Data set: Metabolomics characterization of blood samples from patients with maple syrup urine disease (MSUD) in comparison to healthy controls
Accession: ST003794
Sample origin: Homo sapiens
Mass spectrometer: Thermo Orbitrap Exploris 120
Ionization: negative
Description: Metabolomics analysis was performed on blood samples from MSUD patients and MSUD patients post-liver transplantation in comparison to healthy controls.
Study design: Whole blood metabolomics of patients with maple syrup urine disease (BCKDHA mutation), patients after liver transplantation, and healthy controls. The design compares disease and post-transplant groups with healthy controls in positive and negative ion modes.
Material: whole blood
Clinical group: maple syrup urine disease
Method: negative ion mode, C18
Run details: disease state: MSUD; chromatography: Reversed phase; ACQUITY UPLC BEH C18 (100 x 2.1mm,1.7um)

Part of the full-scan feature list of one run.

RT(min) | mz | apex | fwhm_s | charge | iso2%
3.19 | 822.527 | 1.1e5 | 8 | - | -
3.19 | 211.134 | 5.8e4 | 37 | - | -
3.19 | 792.550 | 5.2e4 | 2 | - | -
3.19 | 301.239 | 4.1e4 | 5 | - | -
3.20 | 507.352 | 7.0e4 | 4 | - | -
3.20 | 196.025 | 5.8e4 | 14 | - | -
3.20 | 760.513 | 4.4e5 | 8 | - | -
3.20 | 716.522 | 4.3e5 | 6 | - | -
3.20 | 891.679 | 1.9e5 | 43 | - | -
3.20 | 844.662 | 1.6e5 | 13 | - | -
3.20 | 934.728 | 9.5e4 | 26 | - | -
3.20 | 808.549 | 7.9e4 | 16 | - | -
3.20 | 829.644 | 7.9e4 | 12 | - | -
3.20 | 673.561 | 7.3e4 | 7 | - | -
3.20 | 185.118 | 5.1e4 | 26 | - | -
3.20 | 383.353 | 5.1e4 | 3 | - | -
3.20 | 881.518 | 4.3e4 | 4 | - | -
3.21 | 796.512 | 1.1e5 | 7 | - | -
3.21 | 803.601 | 7.4e4 | 11 | - | -
3.21 | 777.503 | 7.3e4 | 8 | - | -
3.21 | 624.577 | 5.8e4 | 6 | - | -
3.21 | 823.616 | 5.2e4 | 2 | - | -
3.21 | 240.059 | 4.3e4 | 2 | - | -
3.21 | 819.639 | 4.5e5 | 45 | - | -
3.21 | 783.537 | 7.0e4 | 6 | - | -
3.21 | 439.379 | 5.7e4 | 5 | - | -
3.21 | 90.028 | 5.3e4 | 4 | - | -
3.21 | 806.592 | 5.3e4 | 2 | - | -
3.21 | 217.050 | 5.0e4 | 4 | - | -
3.21 | 212.979 | 4.8e4 | 8 | - | -
3.22 | 160.038 | 2.9e5 | 139 | - | -
3.22 | 165.041 | 8.9e4 | 16 | - | -
3.22 | 788.580 | 6.2e4 | 5 | - | -
3.22 | 255.242 | 6.0e4 | 2 | - | -
3.22 | 823.530 | 5.3e4 | 8 | - | -
3.22 | 173.955 | 4.9e4 | 8 | - | -
3.22 | 758.534 | 4.8e4 | 15 | - | -
3.22 | 288.994 | 4.6e4 | 7 | - | -
3.22 | 79.390 | 2.4e5 | 8 | - | -
3.22 | 582.510 | 8.3e4 | 7 | - | -
3.22 | 149.034 | 5.2e4 | 12 | - | -
3.22 | 830.647 | 4.3e4 | 2 | - | -
3.23 | 761.516 | 2.0e5 | 8 | - | -
3.23 | 817.644 | 9.9e4 | 7 | - | -
3.23 | 79.502 | 8.4e4 | 8 | - | -
3.23 | 797.515 | 6.7e4 | 7 | - | -
3.23 | 293.140 | 6.5e4 | 31 | - | -
3.23 | 315.181 | 4.4e4 | 9 | - | -
3.23 | 679.552 | 4.3e4 | 6 | - | -
3.23 | 199.134 | 4.2e4 | 6 | - | -
3.23 | 127.001 | 7.6e5 | 1 | - | -
3.23 | 83.170 | 3.1e5 | 3 | - | -
3.23 | 933.726 | 1.4e5 | 32 | - | -
3.23 | 411.348 | 6.9e4 | 8 | - | -
3.23 | 117.056 | 4.3e4 | 6 | - | -
3.23 | 173.082 | 5.8e4 | 9 | - | -
3.23 | 803.519 | 4.9e4 | 4 | - | -
3.24 | 848.454 | 5.5e4 | 9 | 1 | -
3.24 | 474.362 | 6.5e4 | 4 | - | -
3.24 | 885.569 | 5.9e4 | 9 | - | -
3.24 | 123.019 | 5.6e4 | 21 | - | -
3.24 | 227.074 | 4.3e4 | 6 | - | -
3.25 | 158.939 | 6.2e5 | 2 | - | -
3.25 | 80.280 | 3.9e5 | 2 | - | -
3.25 | 83.170 | 3.5e5 | 1 | - | -
3.25 | 888.569 | 1.7e5 | 7 | - | -
3.25 | 116.072 | 4.9e4 | 9 | - | -
3.25 | 68.996 | 4.5e4 | 6 | - | -
3.25 | 831.656 | 4.0e4 | 2 | - | -
3.25 | 845.567 | 1.1e5 | 7 | - | -
3.25 | 831.536 | 7.1e4 | 9 | - | -
3.25 | 130.087 | 5.8e4 | 28 | - | -
3.25 | 759.616 | 5.1e4 | 12 | - | -
3.25 | 93.733 | 5.1e4 | 9 | - | -
3.25 | 227.165 | 4.7e4 | 8 | - | -
3.26 | 723.498 | 4.6e5 | 8 | 1 | 14
3.26 | 854.592 | 2.2e5 | 8 | - | -
3.26 | 828.576 | 7.6e5 | 11 | - | -
3.26 | 775.548 | 3.3e5 | 14 | - | -
3.26 | 856.513 | 1.2e5 | 4 | - | -
3.26 | 683.101 | 8.2e4 | 43 | - | -
3.26 | 85.029 | 7.8e4 | 33 | - | -
3.26 | 826.561 | 6.0e4 | 1 | - | -
3.26 | 351.327 | 5.8e4 | 8 | - | -
3.26 | 782.496 | 4.6e4 | 7 | - | -
3.26 | 171.030 | 4.3e4 | 4 | - | -
3.27 | 924.595 | 8.5e4 | 12 | - | -
3.27 | 161.914 | 6.4e4 | 8 | - | -
3.27 | 283.254 | 5.4e4 | 2 | - | -
3.27 | 841.579 | 5.3e4 | 2 | - | -
3.27 | 896.638 | 5.2e4 | 13 | 1 | -
3.27 | 515.390 | 5.0e4 | 6 | - | -
3.27 | 401.130 | 4.4e4 | 4 | - | -
3.27 | 92.950 | 8.1e4 | 8 | - | -
3.27 | 846.568 | 5.7e4 | 5 | - | -
3.27 | 762.508 | 4.8e4 | 2 | - | -
3.27 | 280.236 | 4.8e4 | 3 | - | -
3.27 | 774.545 | 6.6e5 | 13 | - | -
3.27 | 80.280 | 6.3e5 | 7 | - | -
3.27 | 829.580 | 4.3e5 | 9 | - | -
3.27 | 83.170 | 3.9e5 | 3 | - | -
3.27 | 887.565 | 3.5e5 | 8 | - | -
3.27 | 80.391 | 2.6e5 | 7 | - | -
3.27 | 804.517 | 2.2e5 | 9 | 1 | 17
3.27 | 778.575 | 2.1e5 | 13 | - | -
3.27 | 83.282 | 1.7e5 | 10 | - | -
3.27 | 854.628 | 1.6e5 | 10 | - | -
3.27 | 830.532 | 1.5e5 | 9 | - | -
3.27 | 785.509 | 1.2e5 | 6 | - | -
3.27 | 93.622 | 1.2e5 | 9 | - | -
3.27 | 855.595 | 1.1e5 | 9 | - | -
3.27 | 889.572 | 6.3e4 | 4 | - | -
3.27 | 171.029 | 4.6e4 | 3 | - | -
3.27 | 744.519 | 4.1e4 | 4 | - | -
3.28 | 790.501 | 6.5e4 | 8 | - | -
3.28 | 185.082 | 4.3e4 | 10 | - | -
3.28 | 806.498 | 3.5e5 | 6 | 1 | -
3.28 | 87.393 | 7.8e4 | 8 | - | -
3.28 | 820.490 | 4.6e4 | 2 | - | -
3.29 | 925.597 | 4.7e4 | 5 | - | -
3.29 | 122.024 | 4.5e4 | 9 | - | -
3.29 | 828.537 | 4.4e4 | 7 | - | -
3.29 | 910.579 | 4.0e4 | 8 | - | -
3.29 | 813.612 | 5.9e4 | 6 | - | -
3.29 | 779.543 | 4.5e4 | 3 | - | -
3.29 | 134.011 | 4.1e4 | 6 | - | -
3.30 | 773.581 | 2.4e5 | 8 | 1 | -
3.30 | 84.621 | 3.6e5 | 2 | - | -
3.30 | 701.513 | 2.3e5 | 11 | - | -
3.30 | 822.438 | 7.4e4 | 9 | 1 | -
3.30 | 841.579 | 4.2e4 | 2 | - | -
3.31 | 788.601 | 4.7e5 | 9 | - | -
3.31 | 293.176 | 1.2e5 | 40 | - | -
3.31 | 879.595 | 7.4e4 | 6 | - | -
3.31 | 119.024 | 5.4e4 | 13 | - | -
3.31 | 90.028 | 5.1e4 | 3 | - | -
3.31 | 892.607 | 4.5e5 | 8 | 1 | 21
3.31 | 173.118 | 5.9e4 | 50 | - | -
3.31 | 255.224 | 5.7e4 | 6 | - | -
3.31 | 722.479 | 5.6e4 | 6 | - | -
3.31 | 107.024 | 4.3e4 | 2 | - | -
3.32 | 760.529 | 7.1e4 | 3 | - | -
3.32 | 761.625 | 6.1e4 | 2 | - | -
3.32 | 255.242 | 5.1e4 | 2 | - | -
3.32 | 765.593 | 4.1e4 | 3 | - | -
3.33 | 702.516 | 1.0e5 | 11 | - | -
3.33 | 778.539 | 7.1e4 | 12 | - | -
3.33 | 559.473 | 4.6e4 | 6 | - | -
3.33 | 135.019 | 4.5e4 | 2 | - | -
3.33 | 144.032 | 4.0e4 | 3 | - | -
3.33 | 687.543 | 1.8e5 | 8 | - | -
3.33 | 854.555 | 5.7e4 | 8 | - | -
3.33 | 832.571 | 5.1e4 | 7 | - | -
3.33 | 378.242 | 4.9e4 | 12 | - | -
3.33 | 299.259 | 4.8e4 | 1 | - | -
3.33 | 238.969 | 4.7e4 | 29 | - | -
3.34 | 764.591 | 2.5e5 | 9 | - | -
3.34 | 760.492 | 2.2e5 | 5 | 1 | -
3.34 | 521.385 | 1.3e5 | 5 | - | -
3.34 | 779.578 | 1.2e5 | 12 | - | -
3.34 | 878.592 | 1.1e5 | 8 | - | -
3.34 | 461.364 | 1.0e5 | 4 | 1 | -
3.34 | 795.537 | 5.0e4 | 8 | - | -
3.34 | 174.955 | 4.9e4 | 16 | - | -
3.34 | 283.254 | 4.8e4 | 3 | - | -
3.34 | 345.282 | 4.3e4 | 7 | - | -
3.34 | 83.175 | 4.5e4 | 6 | - | -
3.35 | 84.621 | 6.3e5 | 8 | - | -
3.35 | 764.556 | 6.1e5 | 11 | 1 | -
3.35 | 84.732 | 2.5e5 | 8 | - | -
3.35 | 834.518 | 1.2e5 | 5 | - | -
3.35 | 691.503 | 6.5e4 | 4 | - | -
3.35 | 227.074 | 4.5e4 | 2 | - | -
3.35 | 84.844 | 4.1e4 | 8 | - | -
3.35 | 753.564 | 3.0e5 | 14 | - | -
3.35 | 705.519 | 2.4e5 | 4 | 1 | -
3.35 | 732.538 | 1.6e5 | 5 | 1 | -
3.35 | 395.389 | 1.4e5 | 7 | 1 | -
3.35 | 838.596 | 1.4e5 | 11 | 1 | -
3.35 | 738.539 | 7.6e4 | 18 | - | -
3.35 | 450.316 | 5.2e4 | 5 | - | -
3.35 | 522.388 | 5.2e4 | 4 | - | -
3.35 | 143.021 | 5.1e4 | 11 | - | -
3.35 | 133.027 | 4.9e4 | 8 | - | -
3.36 | 128.035 | 1.3e5 | 32 | - | -
3.36 | 717.518 | 1.1e5 | 6 | - | -
3.36 | 730.503 | 4.2e4 | 4 | - | -
3.36 | 752.525 | 3.1e5 | 8 | 1 | 13
3.36 | 187.134 | 7.6e4 | 16 | - | -
3.36 | 745.558 | 5.6e4 | 11 | - | -
3.36 | 649.505 | 5.6e4 | 9 | - | -
3.36 | 919.710 | 5.2e4 | 6 | - | -
3.36 | 732.518 | 4.9e4 | 6 | 1 | -
3.36 | 798.529 | 4.9e4 | 6 | - | -
3.36 | 852.612 | 5.0e5 | 9 | 1 | -
3.36 | 731.534 | 3.7e5 | 5 | - | -
3.36 | 83.063 | 1.2e5 | 9 | - | -
3.36 | 754.567 | 9.9e4 | 8 | - | -
3.36 | 688.546 | 8.0e4 | 8 | - | -
3.36 | 750.577 | 6.4e4 | 7 | - | -
3.36 | 235.979 | 6.1e4 | 16 | - | -
3.36 | 878.628 | 5.8e4 | 6 | - | -
3.36 | 707.502 | 4.9e4 | 12 | - | -
3.36 | 659.513 | 4.5e4 | 4 | - | -
3.37 | 752.560 | 5.9e5 | 14 | - | -
3.37 | 831.658 | 4.3e4 | 2 | - | -
3.37 | 766.563 | 7.3e4 | 8 | - | -
3.37 | 699.478 | 5.3e4 | 15 | - | -
3.37 | 718.523 | 4.6e4 | 2 | - | -
3.38 | 68.996 | 4.5e4 | 8 | - | -
3.38 | 818.647 | 4.4e4 | 15 | - | -
3.38 | 775.596 | 4.4e4 | 3 | - | -
3.38 | 702.604 | 1.4e5 | 10 | 1 | -
3.38 | 468.239 | 7.3e4 | 6 | - | -
3.38 | 859.559 | 6.8e4 | 10 | - | -
3.38 | 171.030 | 5.6e4 | 21 | - | -
3.38 | 245.984 | 4.9e4 | 11 | - | -
3.38 | 77.837 | 4.3e4 | 10 | - | -
3.39 | 158.939 | 5.7e5 | 6 | - | -
3.39 | 812.580 | 2.2e5 | 8 | - | -
3.39 | 795.574 | 1.8e5 | 13 | - | -
3.39 | 743.541 | 5.7e4 | 13 | - | -
3.39 | 814.588 | 5.2e4 | 2 | - | -
3.39 | 688.589 | 5.0e4 | 15 | - | -
3.39 | 719.466 | 1.4e5 | 5 | 1 | -
3.39 | 877.663 | 5.8e4 | 24 | 1 | -
3.40 | 259.999 | 1.9e5 | 29 | - | -
3.40 | 761.564 | 1.6e5 | 3 | - | -
3.40 | 780.589 | 5.2e4 | 12 | - | -
3.40 | 120.032 | 5.4e5 | 82 | - | -
3.40 | 860.602 | 4.4e4 | 7 | - | -
3.41 | 134.895 | 3.8e5 | 16 | - | -
3.41 | 675.520 | 1.6e5 | 8 | 1 | -
3.41 | 813.583 | 1.2e5 | 8 | - | -
3.41 | 214.019 | 1.2e5 | 27 | - | -
3.41 | 255.242 | 6.0e4 | 3 | - | -
3.41 | 739.534 | 5.3e4 | 7 | - | -
3.41 | 217.050 | 5.1e4 | 1 | - | -
3.41 | 283.274 | 5.1e4 | 4 | - | -
3.41 | 123.019 | 4.8e4 | 8 | - | -
3.41 | 187.042 | 4.7e4 | 12 | - | -
3.41 | 116.072 | 4.6e4 | 6 | - | -
3.41 | 794.571 | 3.4e5 | 11 | - | -
3.41 | 790.539 | 5.3e5 | 10 | 1 | -
3.41 | 782.534 | 1.4e5 | 22 | - | -
3.41 | 828.604 | 1.3e5 | 9 | - | -
3.42 | 117.056 | 4.4e4 | 2 | - | -
3.42 | 147.047 | 4.3e4 | 2 | - | -
3.42 | 199.134 | 4.0e4 | 1 | - | -
3.42 | 607.422 | 1.5e5 | 5 | 1 | -
3.42 | 702.535 | 1.1e5 | 11 | - | -
3.42 | 846.562 | 4.6e4 | 8 | - | -
3.43 | 827.600 | 4.7e5 | 9 | - | -
3.43 | 815.554 | 1.1e5 | 6 | - | -
3.43 | 769.502 | 7.1e4 | 4 | 1 | -
3.43 | 661.505 | 5.5e4 | 8 | - | -
3.43 | 593.406 | 5.1e4 | 3 | - | -
3.43 | 610.396 | 4.5e4 | 2 | - | -
3.43 | 445.369 | 7.2e4 | 5 | - | -
3.43 | 889.577 | 6.3e4 | 10 | - | -
3.44 | 913.581 | 1.2e5 | 6 | 1 | -
3.44 | 90.283 | 7.1e4 | 7 | - | -
3.44 | 783.501 | 4.5e4 | 4 | - | -
3.44 | 122.023 | 4.2e4 | 6 | - | -
3.45 | 425.364 | 1.1e5 | 6 | - | -
3.45 | 676.589 | 1.0e5 | 9 | - | -
3.45 | 796.577 | 5.7e4 | 12 | - | -
3.45 | 717.524 | 4.9e4 | 2 | - | -
3.45 | 766.562 | 4.4e4 | 2 | - | -
3.45 | 125.900 | 4.2e4 | 7 | - | -
3.45 | 719.528 | 4.2e4 | 4 | - | -
3.45 | 734.477 | 8.0e4 | 4 | - | -
3.45 | 705.579 | 6.0e4 | 16 | - | -
3.45 | 678.495 | 4.7e4 | 6 | - | -
3.45 | 727.548 | 3.0e5 | 18 | 1 | -
3.45 | 814.551 | 2.6e5 | 9 | - | -
3.45 | 831.632 | 7.8e4 | 12 | - | -
3.45 | 830.573 | 5.3e4 | 5 | - | -
3.46 | 150.002 | 4.1e4 | 8 | - | -
3.46 | 869.611 | 3.2e5 | 14 | - | -
3.46 | 786.564 | 1.5e5 | 8 | - | -
3.46 | 778.575 | 9.0e4 | 3 | - | -
3.46 | 341.109 | 5.9e4 | 28 | - | -
3.46 | 239.067 | 5.3e4 | 17 | - | -
3.46 | 662.573 | 4.9e4 | 6 | - | -
3.47 | 736.494 | 2.0e5 | 12 | 1 | -
3.47 | 273.979 | 1.2e5 | 21 | - | -
3.47 | 694.453 | 7.0e4 | 5 | - | -
3.47 | 158.912 | 4.4e4 | 1 | - | -
3.47 | 737.573 | 4.0e4 | 4 | - | -
3.47 | 805.580 | 1.8e5 | 8 | 1 | -
3.47 | 337.236 | 1.0e5 | 27 | - | -
3.47 | 508.350 | 7.3e4 | 10 | - | -
3.47 | 679.564 | 6.0e4 | 7 | - | -
3.47 | 506.336 | 4.4e4 | 5 | - | -
3.48 | 832.514 | 7.5e5 | 8 | 1 | -
3.48 | 806.498 | 2.5e5 | 5 | 1 | -
3.48 | 168.030 | 5.5e4 | 12 | - | -
3.48 | 283.254 | 4.5e4 | 4 | - | -
3.48 | 871.582 | 4.1e4 | 4 | - | -
3.48 | 726.545 | 5.8e5 | 18 | - | -
3.48 | 693.450 | 1.4e5 | 5 | - | -
3.48 | 730.540 | 1.2e5 | 10 | - | -
3.48 | 790.561 | 1.0e5 | 6 | 1 | -
3.48 | 854.495 | 5.0e4 | 8 | - | -
3.48 | 220.960 | 5.0e4 | 21 | - | -
3.49 | 800.581 | 5.8e5 | 8 | 1 | -
3.49 | 720.897 | 1.1e5 | 5 | 2 | -
3.49 | 158.989 | 5.5e4 | 2 | - | -
3.49 | 745.501 | 5.4e4 | 4 | - | -
3.49 | 830.627 | 1.2e5 | 11 | - | -
3.49 | 816.613 | 4.5e4 | 4 | - | -
3.49 | 919.710 | 4.4e4 | 6 | - | -
3.49 | 736.477 | 4.4e4 | 4 | - | -
3.49 | 301.238 | 4.3e4 | 7 | - | -
3.49 | 507.371 | 4.1e4 | 9 | - | -
3.50 | 74.832 | 5.4e4 | 7 | - | -
3.50 | 755.583 | 5.3e4 | 6 | - | -
3.50 | 677.592 | 4.6e4 | 9 | - | -
3.50 | 280.236 | 4.1e4 | 12 | - | -
3.50 | 299.149 | 4.0e4 | 8 | - | -
3.50 | 868.607 | 5.9e5 | 13 | - | -
3.50 | 804.576 | 4.2e5 | 8 | - | -
3.50 | 706.636 | 3.0e5 | 12 | - | -
3.50 | 762.545 | 1.3e5 | 7 | - | -
3.50 | 822.614 | 1.1e5 | 12 | - | -
3.50 | 744.498 | 8.8e4 | 6 | - | -
3.50 | 135.895 | 5.4e4 | 9 | - | -
3.50 | 255.241 | 4.8e4 | 4 | - | -
3.50 | 112.986 | 2.4e5 | 39 | - | -
3.50 | 716.523 | 1.1e5 | 4 | - | -
3.50 | 780.567 | 8.8e4 | 10 | - | -
3.50 | 787.569 | 8.5e4 | 5 | - | -
3.50 | 204.942 | 4.3e4 | 4 | - | -
3.50 | 283.274 | 4.3e4 | 3 | - | -
3.51 | 778.563 | 1.2e5 | 9 | - | -
3.51 | 755.484 | 7.4e4 | 4 | 1 | -
3.51 | 435.315 | 6.7e4 | 16 | - | -
3.51 | 255.224 | 6.2e4 | 15 | - | -
3.51 | 822.566 | 5.4e4 | 8 | - | -
3.51 | 235.979 | 5.0e4 | 14 | - | -
3.51 | 895.626 | 4.7e4 | 14 | - | -
3.51 | 408.279 | 4.6e4 | 12 | - | -
3.51 | 651.521 | 4.1e4 | 2 | - | -
3.51 | 806.623 | 8.6e4 | 13 | - | -
3.51 | 650.573 | 7.3e4 | 11 | - | -
3.51 | 245.984 | 5.0e4 | 10 | - | -
3.51 | 216.054 | 4.6e4 | 5 | - | -
3.51 | 874.559 | 4.1e4 | 5 | - | -
3.52 | 792.555 | 7.5e5 | 8 | 1 | -
3.52 | 365.343 | 5.2e5 | 5 | 1 | -
3.52 | 763.548 | 6.2e4 | 9 | - | -
3.52 | 255.242 | 5.5e4 | 6 | - | -
3.53 | 812.525 | 9.4e4 | 3 | - | -
3.53 | 778.575 | 6.9e4 | 4 | - | -
3.53 | 779.566 | 6.0e4 | 6 | - | -
3.53 | 171.028 | 5.7e4 | 21 | - | -
3.53 | 643.435 | 5.4e4 | 3 | - | -
3.53 | 156.991 | 4.6e5 | 38 | - | -
3.53 | 693.623 | 8.1e4 | 9 | - | -
3.53 | 849.546 | 8.1e4 | 5 | - | -
3.53 | 566.479 | 5.8e4 | 4 | - | -
3.53 | 147.047 | 4.8e4 | 11 | - | -
3.54 | 804.612 | 3.8e5 | 9 | 1 | -
3.54 | 391.358 | 1.1e5 | 5 | - | -
3.54 | 790.596 | 1.0e5 | 7 | 1 | -
3.54 | 759.565 | 5.4e4 | 8 | - | -
3.54 | 825.549 | 4.7e4 | 3 | - | -
3.54 | 146.908 | 4.6e4 | 6 | - | -
3.54 | 577.415 | 4.2e4 | 7 | - | -
3.54 | 647.466 | 8.3e4 | 6 | - | -
3.54 | 806.532 | 6.2e4 | 7 | - | -
3.54 | 669.450 | 5.6e4 | 5 | - | -
3.54 | 303.233 | 5.0e4 | 19 | - | -
3.54 | 625.561 | 4.7e4 | 6 | - | -
3.54 | 672.497 | 4.4e4 | 4 | - | -
3.54 | 736.529 | 3.9e5 | 6 | - | -
3.54 | 728.524 | 9.4e4 | 8 | 1 | -
3.54 | 856.606 | 5.9e4 | 10 | - | -
3.54 | 85.283 | 5.9e4 | 5 | - | -
3.54 | 393.172 | 4.7e4 | 13 | - | -
3.54 | 283.254 | 4.7e4 | 6 | - | -
3.54 | 187.061 | 4.6e4 | 8 | - | -
3.55 | 796.550 | 1.8e5 | 5 | - | -
3.55 | 709.610 | 1.8e5 | 11 | 1 | -
3.55 | 85.171 | 1.5e5 | 5 | - | -
3.55 | 769.548 | 9.9e4 | 6 | - | -
3.55 | 696.469 | 6.7e4 | 4 | - | -
3.55 | 717.528 | 6.6e4 | 8 | - | -
3.55 | 699.497 | 5.9e5 | 7 | 1 | -
3.55 | 137.036 | 1.6e5 | 23 | - | -
3.55 | 692.620 | 1.5e5 | 11 | - | -
3.55 | 782.498 | 8.0e4 | 14 | - | -
3.55 | 627.532 | 7.3e4 | 6 | 1 | -
3.55 | 813.473 | 4.8e4 | 5 | - | -
3.55 | 80.504 | 4.5e4 | 6 | - | -
3.55 | 831.537 | 4.3e4 | 5 | - | -
3.55 | 557.458 | 4.3e4 | 4 | - | -
3.55 | 159.066 | 4.1e4 | 8 | - | -
3.56 | 830.592 | 5.1e5 | 6 | 1 | -
